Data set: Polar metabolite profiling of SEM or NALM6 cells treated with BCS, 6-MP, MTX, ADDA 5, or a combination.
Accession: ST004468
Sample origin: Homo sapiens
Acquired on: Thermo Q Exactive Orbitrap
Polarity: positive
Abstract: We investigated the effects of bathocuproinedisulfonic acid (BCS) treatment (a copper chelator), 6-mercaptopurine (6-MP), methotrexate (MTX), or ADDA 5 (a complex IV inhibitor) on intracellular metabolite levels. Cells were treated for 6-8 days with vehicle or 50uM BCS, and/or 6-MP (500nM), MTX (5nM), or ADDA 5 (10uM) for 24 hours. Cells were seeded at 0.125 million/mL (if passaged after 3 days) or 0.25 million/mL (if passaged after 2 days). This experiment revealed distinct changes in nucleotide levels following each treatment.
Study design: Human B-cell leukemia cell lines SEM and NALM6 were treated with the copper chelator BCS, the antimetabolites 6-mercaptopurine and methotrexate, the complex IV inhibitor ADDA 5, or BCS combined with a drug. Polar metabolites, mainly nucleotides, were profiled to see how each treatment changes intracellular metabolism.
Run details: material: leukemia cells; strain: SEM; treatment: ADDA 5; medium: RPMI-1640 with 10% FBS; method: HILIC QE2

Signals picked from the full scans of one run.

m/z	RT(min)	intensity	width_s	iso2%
86.096	8.83	3.3e5	12	-
184.073	8.86	1.6e6	19	-
124.999	8.86	1.2e6	15	-
322.124	8.86	6.5e5	13	-
259.107	8.86	6.3e5	15	-
314.107	8.86	3.5e5	25	-
363.070	8.86	2.9e5	10	-
306.100	8.86	1.4e5	19	-
559.151	8.86	1.4e5	29	-
161.096	8.86	1.3e5	22	-
167.034	8.86	1.3e5	12	-
296.097	8.88	1.2e6	22	-
251.123	8.88	1.1e6	12	-
319.063	8.88	9.2e5	37	-
213.048	8.88	4.0e5	25	-
309.129	8.88	3.3e5	15	-
297.069	8.88	2.4e5	10	-
258.222	8.88	2.2e5	12	-
355.022	8.88	2.0e5	16	-
391.085	8.88	1.3e5	10	-
275.076	8.90	1.1e6	32	-
110.071	8.90	9.3e5	23	-
390.059	8.90	7.6e5	18	-
297.057	8.90	2.0e5	10	-
258.083	8.90	1.4e5	7	-
388.086	8.90	1.4e5	16	-
90.055	8.93	1.5e6	12	-
293.086	8.93	1.0e6	31	-
307.113	8.93	3.2e5	59	-
428.093	8.93	3.0e5	12	-
405.208	8.93	2.6e5	16	-
322.113	8.93	2.5e5	12	-
406.097	8.93	2.2e5	38	-
164.091	8.93	2.1e5	22	-
284.076	8.93	2.1e5	19	-
231.061	8.93	1.4e5	9	-
173.056	8.95	9.6e5	42	-
334.124	8.95	8.7e5	12	-
164.085	8.95	5.6e5	16	-
123.040	8.95	3.8e5	23	-
395.015	8.95	2.8e5	18	-
285.104	8.95	2.7e5	9	-
248.095	8.95	1.9e5	18	-
281.096	8.95	1.9e5	19	-
389.020	8.95	1.9e5	13	-
429.125	8.95	1.5e5	16	-
128.143	8.95	1.4e5	23	-
408.113	8.98	8.8e5	26	-
419.081	8.98	7.1e5	19	-
380.081	8.98	6.9e5	15	-
119.045	8.98	3.9e5	12	-
379.097	8.98	2.8e5	16	-
282.081	8.98	2.6e5	85	-
415.097	8.98	1.9e5	42	-
301.066	8.98	1.8e5	12	-
257.065	8.98	1.4e5	16	-
391.097	9.00	1.1e6	12	-
223.092	9.00	1.0e6	15	-
207.098	9.00	6.5e5	13	-
383.011	9.00	3.2e5	9	-
194.052	9.00	3.0e5	12	-
379.086	9.00	3.0e5	15	-
582.988	9.00	2.9e5	15	-
165.066	9.00	2.5e5	13	-
353.118	9.00	2.5e5	19	-
351.103	9.00	2.5e5	25	-
267.118	9.00	2.0e5	26	-
407.129	9.00	1.7e5	21	-
182.052	9.00	1.4e5	10	-
340.113	9.00	1.3e5	22	-
248.035	9.03	4.1e5	9	-
72.081	9.03	2.7e5	16	-
343.076	9.03	2.1e5	19	-
164.067	9.03	2.0e5	22	-
355.067	9.05	8.2e5	28	-
265.111	9.05	4.6e5	23	-
211.108	9.05	2.6e5	21	-
189.196	9.05	2.2e5	25	-
122.071	9.05	2.1e5	34	-
358.072	9.05	1.7e5	23	-
239.149	9.05	1.3e5	23	-
456.071	9.08	2.1e5	12	-
243.097	9.10	7.2e5	12	-
686.096	9.10	4.3e5	9	-
542.069	9.10	2.9e5	12	-
332.561	9.10	2.5e5	15	-
412.098	9.10	1.9e5	15	-
374.130	9.10	1.4e5	6	-
116.071	9.13	1.3e6	6	-
123.055	9.13	1.0e6	13	-
203.103	9.13	8.1e5	9	-
136.062	9.13	7.8e5	15	-
73.790	9.13	6.6e5	10	-
428.036	9.13	3.4e5	13	-
541.141	9.13	2.4e5	34	-
73.789	9.13	2.0e5	12	-
157.134	9.13	1.4e5	26	-
89.060	9.13	1.3e5	9	-
437.092	9.15	8.1e5	16	-
192.087	9.15	8.0e5	22	-
181.097	9.15	6.7e5	32	-
848.131	9.15	3.8e5	10	-
110.027	9.15	2.8e5	12	-
318.092	9.15	1.8e5	16	-
130.042	9.17	1.1e6	10	-
236.076	9.17	1.0e6	13	-
169.058	9.17	4.2e5	12	-
148.004	9.17	3.1e5	12	-
706.127	9.17	2.4e5	13	-
427.095	9.17	1.7e5	16	-
420.318	9.17	1.5e5	21	-
183.040	9.20	1.1e6	15	-
85.052	9.20	4.5e5	9	-
626.977	9.20	2.2e5	20	-
213.160	9.20	1.9e5	34	-
507.126	9.20	1.5e5	9	-
167.048	9.20	1.4e5	10	-
167.034	9.20	1.4e5	18	-
219.061	9.22	1.4e6	15	-
153.029	9.22	4.4e5	13	-
144.982	9.22	3.7e5	69	-
531.156	9.22	2.4e5	15	-
159.113	9.22	2.3e5	126	-
456.058	9.22	2.2e5	25	-
274.055	9.22	1.5e5	21	-
86.049	9.22	1.5e5	10	-
131.047	9.25	1.5e6	15	-
129.066	9.25	6.2e5	20	-
112.039	9.25	5.0e5	28	-
416.067	9.25	4.9e5	25	-
80.049	9.25	2.6e5	18	-
75.031	9.25	2.0e5	13	-
419.093	9.25	1.9e5	19	-
172.141	9.25	1.8e5	37	-
130.011	9.27	5.9e5	18	-
147.086	9.27	5.8e5	10	-
147.125	9.27	4.5e5	15	-
102.074	9.27	4.1e5	16	-
85.052	9.27	4.0e5	7	-
130.059	9.27	4.0e5	15	-
334.075	9.27	2.3e5	29	-
97.028	9.27	1.8e5	41	-
150.027	9.27	1.7e5	111	-
399.250	9.27	1.3e5	50	-
85.048	9.30	1.2e6	18	-
209.077	9.30	1.0e6	32	-
130.058	9.30	5.9e5	19	-
150.128	9.30	2.2e5	127	-
235.634	9.30	1.8e5	10	-
463.119	9.30	1.8e5	15	-
486.071	9.30	1.7e5	10	-
95.013	9.32	1.4e6	18	-
517.130	9.32	8.1e5	15	-
473.119	9.32	5.2e5	13	-
269.106	9.32	2.2e5	13	-
170.096	9.32	2.1e5	45	-
567.050	9.32	2.0e5	18	-
373.037	9.32	1.9e5	15	-
159.029	9.32	1.9e5	15	-
516.121	9.32	1.4e5	10	-
365.105	9.34	5.0e5	15	-
222.061	9.34	4.4e5	23	-
255.016	9.34	3.2e5	16	-
377.086	9.34	2.9e5	16	-
330.081	9.34	1.9e5	19	-
228.050	9.34	1.9e5	20	-
223.071	9.34	1.5e5	12	-
106.050	9.37	1.5e6	4	-
129.018	9.37	1.5e6	19	-
311.050	9.37	7.6e5	12	-
363.114	9.37	6.9e5	15	-
365.082	9.37	6.7e5	16	-
276.998	9.37	4.3e5	18	-
237.006	9.37	4.1e5	16	-
492.114	9.37	2.8e5	7	-
347.108	9.37	2.2e5	18	-
204.070	9.37	2.1e5	13	-
284.028	9.37	2.1e5	15	-
205.034	9.37	2.0e5	19	-
151.050	9.37	1.9e5	10	-
136.039	9.37	1.5e5	18	-
375.040	9.39	1.2e6	22	-
378.083	9.39	1.0e6	19	-
74.024	9.39	8.9e5	12	-
382.042	9.39	7.7e5	18	-
551.073	9.39	7.0e5	18	-
493.110	9.39	6.5e5	10	-
267.061	9.39	6.2e5	13	-
368.081	9.39	5.4e5	18	-
134.058	9.39	5.2e5	10	-
381.113	9.39	4.7e5	22	-
181.061	9.39	3.6e5	19	-
394.078	9.39	3.5e5	18	-
111.008	9.39	3.0e5	26	-
366.102	9.39	2.7e5	13	-
334.124	9.39	2.5e5	15	-
163.050	9.39	2.4e5	10	-
312.082	9.39	2.2e5	20	-
348.103	9.39	2.2e5	9	-
309.092	9.39	2.1e5	9	-
